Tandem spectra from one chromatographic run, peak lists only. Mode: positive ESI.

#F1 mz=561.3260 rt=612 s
124.0862	4
237.1501	9
353.2418	7
492.9956	5
502.3077	5
522.0827	6
558.3810	9
559.3788	79
559.5077	17
561.3281	100

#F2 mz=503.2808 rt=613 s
135.1192	6
147.0820	6
255.2268	7
353.1764	5
437.1904	6
457.2662	6
500.4992	4
501.3502	10
501.4673	5
503.2848	100

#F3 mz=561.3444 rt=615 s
282.2773	6
470.3324	5
520.2593	8
559.3762	100
559.5134	15

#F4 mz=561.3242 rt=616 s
199.1636	5
437.2021	5
457.2747	7
501.1744	5
503.3208	4
515.3222	15
558.3770	10
559.3835	67
559.5265	14
561.3232	100

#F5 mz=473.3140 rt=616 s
200.9701	5
277.1960	4
399.1937	6
428.2965	4
432.9985	4
435.3644	4
471.2664	7
471.3294	100
473.3159	31

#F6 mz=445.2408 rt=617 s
149.0607	5
158.9688	4
341.1768	3
399.2323	10
407.2165	3
407.3665	5
442.4427	4
443.2952	19
443.3431	19
445.2398	100

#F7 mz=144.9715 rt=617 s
121.9642	100
131.9601	55

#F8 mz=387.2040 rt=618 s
119.0858	5
252.9889	8
283.1436	8
341.1926	19
385.2032	11
385.2538	31
385.2948	18
387.1989	100

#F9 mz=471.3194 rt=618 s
87.0405	58
177.0782	60
187.0404	40
203.1682	80
311.1188	76
329.2575	62
467.3248	42
468.4186	100
468.5431	96
469.3218	36

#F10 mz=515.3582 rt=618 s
203.0265	6
343.1670	6
374.9492	7
401.2188	6
469.3110	8
512.3411	7
513.2135	6
513.3353	6
513.4136	6
515.3588	100

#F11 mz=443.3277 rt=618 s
87.0414	31
153.0560	26
375.1008	28
399.2342	65
424.2293	33
425.3217	39
427.0228	24
441.0905	26
441.3591	25
443.3315	100

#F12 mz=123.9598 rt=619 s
105.9549	2
123.9626	100

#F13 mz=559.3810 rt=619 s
124.0830	11
133.0830	8
311.3019	9
345.2376	7
492.2705	7
512.3384	7
515.3163	39
556.4312	9
557.4632	8
559.3830	100

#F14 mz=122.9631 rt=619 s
77.0314	50
80.9371	100
103.9529	73
122.9663	55

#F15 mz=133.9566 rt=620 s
123.9110	5
123.9630	100
133.9590	35

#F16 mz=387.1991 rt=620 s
133.0607	5
164.0293	6
233.1873	5
341.2048	12
383.2268	7
385.1506	6
385.2310	5
385.2634	13
385.3040	9
387.1971	100

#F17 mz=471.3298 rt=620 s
109.0999	5
414.8030	8
438.1364	7
446.0623	8
468.4131	5
468.5415	10
469.0948	10
469.3326	8
469.4304	6
471.3284	100

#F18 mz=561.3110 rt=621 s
139.0714	6
357.3646	7
362.9919	6
374.7980	6
447.9178	6
459.2914	6
515.3167	9
519.2783	15
559.3776	100
559.5171	33

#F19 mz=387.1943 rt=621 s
283.1497	33
299.1866	19
325.1538	27
338.3417	19
341.1902	66
342.1885	20
384.7018	28
385.2530	100
385.2939	84

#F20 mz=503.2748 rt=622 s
117.0842	34
121.0143	27
411.2580	22
437.1937	46
437.9761	21
457.2784	100
500.3637	30
500.9854	22
501.3351	75
501.3759	40

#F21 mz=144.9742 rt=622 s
121.9644	100
131.9600	53

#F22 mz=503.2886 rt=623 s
90.9757	5
172.1160	5
437.1320	6
437.1971	9
457.2725	17
458.2845	4
501.0101	4
501.2983	6
501.3450	14
503.2837	100

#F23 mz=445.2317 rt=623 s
151.1075	19
164.0673	21
204.9881	22
206.9984	18
295.1826	21
314.0990	21
341.1992	36
399.2311	36
443.2958	57
443.3321	100

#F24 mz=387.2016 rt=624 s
252.2046	7
258.0771	5
303.1475	4
341.1933	13
342.2000	5
385.2511	30
385.2970	17
387.1993	100

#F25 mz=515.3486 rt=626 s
119.0512	6
161.1303	7
162.0822	3
296.1937	7
372.3979	4
458.1714	3
471.3154	4
513.3412	10
513.3571	11
515.3549	100

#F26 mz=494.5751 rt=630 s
87.0422	12
187.0326	4
199.9987	5
269.2929	4
282.2903	4
319.7966	4
368.8034	3
459.7963	4
492.3020	4
494.5680	100

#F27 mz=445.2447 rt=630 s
255.1479	8
310.1296	7
387.1490	6
399.2385	18
400.2784	11
443.0152	6
443.2524	12
443.2974	9
443.3370	15
445.2382	100

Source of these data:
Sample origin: Homo sapiens
Instrument: maXis impact HD
Sample: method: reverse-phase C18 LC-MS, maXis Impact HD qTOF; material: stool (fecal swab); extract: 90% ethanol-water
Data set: American Gut Phase 1 - Metabolomics
